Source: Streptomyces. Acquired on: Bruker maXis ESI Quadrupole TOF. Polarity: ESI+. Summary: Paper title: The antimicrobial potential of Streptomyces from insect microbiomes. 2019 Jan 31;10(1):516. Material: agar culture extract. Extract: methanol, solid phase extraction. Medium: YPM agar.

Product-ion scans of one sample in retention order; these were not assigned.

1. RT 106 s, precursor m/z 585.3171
285.1015 65
368.1757 112
385.2034 178
439.2108 101
467.2079 114
468.2069 50
468.2683 64
550.2851 52
568.2869 50
585.3176 999

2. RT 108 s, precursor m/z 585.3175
368.1789 76
385.2021 175
425.1998 90
439.2126 133
467.2084 172
468.2111 45
568.2936 72
585.3174 999

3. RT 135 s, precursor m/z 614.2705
239.0508 64
253.0619 66
255.0770 71
270.0669 54
281.0559 71
314.0546 56
315.0637 49
397.1276 67
414.1534 191
415.1573 82
454.1512 63
496.1606 217
497.1649 57
514.1688 69
612.2749 102
614.2709 999

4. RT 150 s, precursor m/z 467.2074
211.0650 12
239.0972 29
240.0986 15
241.1132 62
257.1066 19
282.1030 19
285.1037 35
324.1136 78
325.1163 24
392.1757 22
407.1880 12
410.1852 25
449.1964 248
450.1962 78
451.1906 14
467.2070 999

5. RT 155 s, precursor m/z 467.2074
324.1111 53
449.1985 150
467.2064 999

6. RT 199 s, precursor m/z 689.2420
671.2313 122
673.2313 48
675.2303 38
687.2272 353
689.2411 999

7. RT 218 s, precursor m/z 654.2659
295.0732 69
378.1461 69
380.1640 48
404.1307 42
408.1534 58
410.1380 41
421.1538 40
422.1411 43
436.1414 64
537.2221 122
606.2588 50
619.2295 76
636.2570 119
637.2607 63
649.3102 99
650.3127 128
652.2719 75
654.2659 999

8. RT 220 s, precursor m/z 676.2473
277.0239 35
673.2135 24
674.2531 38
676.2477 999

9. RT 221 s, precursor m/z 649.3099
407.1777 10
647.2945 117
649.3098 999

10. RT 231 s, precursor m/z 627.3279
285.1031 71
367.1886 39
368.1763 105
385.2016 185
439.2147 82
440.2120 43
466.2242 31
467.2072 121
468.2135 43
591.3047 33
605.2872 125
606.2889 73
607.2923 35
609.3187 64
623.2923 50
625.3121 133
627.3278 999

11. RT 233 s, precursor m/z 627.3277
324.1131 52
368.1762 104
385.2004 94
386.2030 46
467.2057 163
468.2079 50
491.2471 59
508.2696 70
509.2721 52
605.2866 200
606.2869 129
607.2991 88
609.3169 69
624.2874 77
625.3112 529
627.3282 999

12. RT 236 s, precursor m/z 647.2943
629.2836 14
647.2948 999

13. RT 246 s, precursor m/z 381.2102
165.1025 71
182.1047 56
183.1112 31
193.0966 56
195.0737 57
195.1122 71
196.0952 76
207.1117 66
210.0986 39
223.1060 159
224.1094 54
237.1219 78
239.1010 66
250.1120 61
265.1160 164
265.1519 85
292.1643 81
308.1584 155
309.1668 72
320.1953 137
337.1967 157
347.2000 38
363.1989 210
364.2054 50
365.2083 32
366.1992 31
381.2102 999

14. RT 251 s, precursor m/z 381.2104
165.1015 75
167.1176 65
168.0638 71
182.0658 67
182.1027 130
193.0955 67
195.0746 97
195.1115 99
196.0950 145
207.1103 66
223.1057 240
237.1214 73
238.1271 70
239.1006 83
250.1162 60
265.1159 166
265.1543 61
292.1629 65
295.1495 114
308.1586 234
309.1641 109
320.1948 141
322.1717 57
337.1969 187
347.2061 69
363.2002 104
364.2069 71
381.2103 999

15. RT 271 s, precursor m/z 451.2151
169.0950 73
193.0957 56
269.1101 61
305.1108 55
391.1914 100
451.2149 999

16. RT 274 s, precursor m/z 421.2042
196.0961 57
205.0973 41
207.1118 58
223.1063 124
239.1000 79
265.1505 70
277.1158 67
305.1100 107
348.1514 105
349.1584 58
360.1867 46
377.1924 118
390.2188 39
403.1960 123
421.2043 999

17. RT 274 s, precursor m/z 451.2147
169.0966 89
305.1086 70
348.1530 105
363.1723 52
391.1928 137
451.2148 999

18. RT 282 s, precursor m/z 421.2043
196.0941 52
205.0943 95
207.1111 53
223.1057 139
235.1038 42
239.0997 58
250.1150 44
265.1145 37
277.1146 78
305.1134 39
348.1536 78
349.1575 52
360.1884 52
377.1908 109
403.1932 79
404.1997 47
421.2042 999

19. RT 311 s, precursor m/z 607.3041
339.1974 27
391.1945 116
392.1988 46
589.2890 31
607.3041 999

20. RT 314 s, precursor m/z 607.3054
183.1168 18
239.0994 41
283.1283 25
325.1864 33
351.1979 57
383.2288 28
391.1946 83
405.2109 27
409.2067 19
423.2156 21
425.1984 39
551.3168 25
607.3039 999

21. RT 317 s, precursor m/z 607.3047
209.0928 20
223.1059 26
225.0855 32
239.1026 29
283.1263 27
309.1880 25
323.2067 35
325.1838 22
351.2004 35
383.2237 21
389.2170 25
391.1958 25
405.2095 71
423.2195 28
425.1993 33
483.2412 24
509.3033 35
551.3159 39
563.2868 25
589.2924 22
605.3251 21
607.3044 999

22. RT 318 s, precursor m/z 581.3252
201.1231 95
239.1001 51
365.2154 244
439.2162 43
581.3254 999

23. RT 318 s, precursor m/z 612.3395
323.2060 36
351.2006 72
365.2137 30
405.2074 31
423.2223 36
424.2169 32
451.2140 33
509.3032 35
607.3019 54
608.3085 174
609.3194 999
610.3235 404
612.3385 212

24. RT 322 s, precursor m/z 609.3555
167.1168 18
265.1150 19
267.1317 35
292.1609 23
323.2065 20
349.2196 30
365.2137 93
366.2173 17
367.2292 28
405.2099 17
409.2022 29
423.2223 33
465.2312 31
467.2439 40
509.3076 27
549.3340 17
566.3331 19
605.3241 58
606.3227 19
607.3038 135
609.3558 999

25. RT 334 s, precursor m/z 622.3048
240.0842 52
340.1836 63
405.2094 215
406.2146 44
440.1991 124
441.2036 32
505.2259 45
540.0068 35
622.3058 999

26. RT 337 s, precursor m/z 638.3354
195.0811 44
237.0557 92
239.0704 158
255.0658 50
256.0498 96
257.0818 43
283.0956 118
299.0920 51
405.2094 55
406.2173 65
421.1751 76
422.1790 44
424.2055 60
439.1866 53
606.3091 999
607.3117 331
608.3175 101
638.3357 733

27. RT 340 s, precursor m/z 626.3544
183.1114 32
196.0954 15
223.1061 16
265.1156 27
283.1273 99
323.2044 30
337.1971 16
365.2149 300
366.2191 87
383.2257 110
384.2284 32
405.2095 53
406.2117 36
423.2186 28
424.2222 19
438.2443 16
465.2302 71
466.2308 28
483.2408 121
484.2435 46
565.3301 124
566.3332 70
621.3181 298
622.0295 44
622.3218 307
623.3240 157
624.3325 25
626.3537 999

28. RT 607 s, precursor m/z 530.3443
512.3327 32
530.3442 999

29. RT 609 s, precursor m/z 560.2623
557.3927 809
558.3942 375
560.2623 999

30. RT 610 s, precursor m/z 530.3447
512.3362 25
530.3443 999

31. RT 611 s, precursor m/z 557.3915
554.2458 40
555.3733 34
557.3909 999

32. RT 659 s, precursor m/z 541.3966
200.9525 18
537.3315 16
541.3965 999

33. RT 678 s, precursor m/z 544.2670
541.3935 55
544.2673 999

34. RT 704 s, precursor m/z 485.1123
167.9819 29
192.0003 31
207.0332 183
208.0337 71
209.0307 86
223.0634 75
224.0649 67
225.0629 27
226.0441 39
266.9972 31
267.9991 55
268.9933 40
281.0510 99
282.0522 153
283.0487 96
284.0473 32
299.0615 34
300.0621 28
302.0579 29
423.1887 33
485.1109 999

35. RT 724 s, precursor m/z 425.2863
425.2870 999
425.3603 45

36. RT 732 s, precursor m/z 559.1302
207.0335 48
208.0338 34
209.0304 25
216.9404 10
223.0638 45
224.0647 38
225.0600 41
266.9999 74
267.9988 45
268.9966 29
269.9994 12
281.0497 52
282.0505 65
283.0489 49
341.0191 11
355.0697 47
356.0696 61
357.0668 71
358.0681 21
557.3885 10
559.1297 999

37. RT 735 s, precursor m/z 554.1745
191.0040 67
200.9535 62
207.0333 555
208.0343 165
209.0299 43
216.9426 44
223.0638 515
224.0656 157
225.0440 83
265.0187 59
266.9991 884
268.0003 187
268.9969 93
281.0506 787
282.0516 174
283.0496 141
285.0097 108
299.0630 144
339.0352 59
341.0166 76
355.0696 999
356.0710 342
357.0674 232
358.0664 50
359.0266 47

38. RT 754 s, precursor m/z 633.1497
149.0477 11
207.0338 57
208.0352 16
209.0315 10
223.0640 66
224.0635 26
225.0441 13
225.0635 17
267.0000 100
267.9996 50
268.9981 34
269.9956 13
281.0509 61
282.0514 26
283.0489 23
285.0096 18
299.0613 26
341.0174 41
342.0186 31
343.0149 30
344.0143 10
355.0693 124
356.0698 86
357.0680 78
358.0685 25
359.0648 10
431.0869 11
633.1487 999

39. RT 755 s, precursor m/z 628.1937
147.0684 55
149.0477 40
207.0336 241
208.0347 45
209.0312 31
223.0645 400
224.0648 57
225.0444 48
225.0614 45
266.9995 497
267.9995 111
268.9976 65
281.0510 396
282.0512 97
283.0495 55
285.0102 91
297.0818 30
299.0611 69
341.0175 285
342.0186 111
343.0159 67
355.0697 999
356.0703 254
357.0677 168
358.0685 40
359.0281 40
371.1008 57
429.0880 37

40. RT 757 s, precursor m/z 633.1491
147.0687 11
149.0478 12
158.9668 13
191.0010 11
207.0332 58
208.0341 18
209.0316 12
223.0639 75
224.0647 28
225.0625 27
226.9516 21
266.9994 113
267.9987 59
268.9968 39
281.0505 86
282.0526 38
283.0498 30
285.0084 17
341.0172 52
342.0183 32
343.0146 36
355.0691 164
356.0698 89
357.0668 67
358.0665 21
359.0657 12
431.0876 17
633.1486 999

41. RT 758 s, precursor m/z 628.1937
147.0688 40
207.0337 230
208.0347 64
209.0322 41
216.9422 94
223.0649 354
224.0654 75
225.0435 47
266.9993 543
268.0009 139
268.9967 73
281.0513 395
282.0514 89
283.0497 51
285.0102 68
299.0626 72
341.0168 291
342.0177 80
343.0146 53
352.9148 54
355.0702 999
356.0714 299
357.0668 150
358.0693 43
371.1024 67
372.1027 59
429.0872 41
625.3506 94

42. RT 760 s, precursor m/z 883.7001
200.9532 44
881.7048 299
883.7013 999

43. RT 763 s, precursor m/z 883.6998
200.9548 49
226.9533 48
881.7031 292
883.6993 999

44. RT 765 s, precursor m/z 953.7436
158.9658 50
200.9534 92
226.9522 63
297.2975 73
529.4267 54
953.7436 999

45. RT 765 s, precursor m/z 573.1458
147.0674 57
207.0331 43
208.0333 35
209.0299 40
223.0637 36
224.0649 24
225.0605 39
237.0791 163
238.0797 71
239.0785 68
267.0002 124
268.0016 72
268.9961 41
281.0515 133
282.0523 80
283.0492 103
284.0494 33
299.0617 40
301.2109 31
326.9654 27
341.0180 31
342.0188 31
343.0156 24
355.0691 67
356.0707 64
357.0694 49
358.0660 30
573.1457 999

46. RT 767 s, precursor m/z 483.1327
174.9542 39
207.0333 233
208.0334 213
209.0314 216
210.0309 51
221.0838 172
222.0870 77
223.0646 221
224.0650 89
225.0619 96
266.0211 41
266.9996 248
267.9995 290
268.9961 164
269.9990 72
281.0508 411
282.0518 542
283.0492 351
284.0496 73
286.0093 65
299.0604 68
300.0629 47
301.0608 53
355.0691 88
356.0690 163
357.0690 107
483.1330 999

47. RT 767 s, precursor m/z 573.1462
147.0681 26
190.9409 25
200.9535 32
207.0329 61
209.0294 28
221.0864 25
223.0651 53
237.0798 138
238.0799 63
239.0773 87
266.9987 84
267.9988 50
268.9971 42
281.0516 174
282.0503 97
283.0484 98
284.0481 39
299.0618 40
300.0615 32
301.2104 26
327.9633 26
328.9630 33
355.0675 82
356.0709 107
357.0680 64
358.0715 26
359.0654 31
573.1454 999

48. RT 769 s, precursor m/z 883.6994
200.9540 55
226.9513 55
411.1869 46
881.7038 322
883.7012 999

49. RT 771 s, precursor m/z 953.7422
179.0000 27
216.9416 40
226.9508 34
297.2969 39
411.1870 42
529.4263 42
953.7438 999

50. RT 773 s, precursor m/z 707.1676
147.0690 15
207.0332 46
208.0338 13
223.0645 70
224.0648 20
225.0617 15
266.9999 65
267.9998 28
268.9965 28
281.0508 75
282.0516 37
283.0502 27
285.0098 14
341.0178 79
342.0177 60
343.0159 48
344.0137 11
355.0693 134
356.0699 97
357.0676 80
358.0683 24
359.0269 13
359.0658 11
371.1015 13
429.0876 14
430.0885 23
431.0846 17
707.1674 999

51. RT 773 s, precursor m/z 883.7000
200.9529 32
226.9550 33
411.1894 30
881.7032 342
883.7005 999
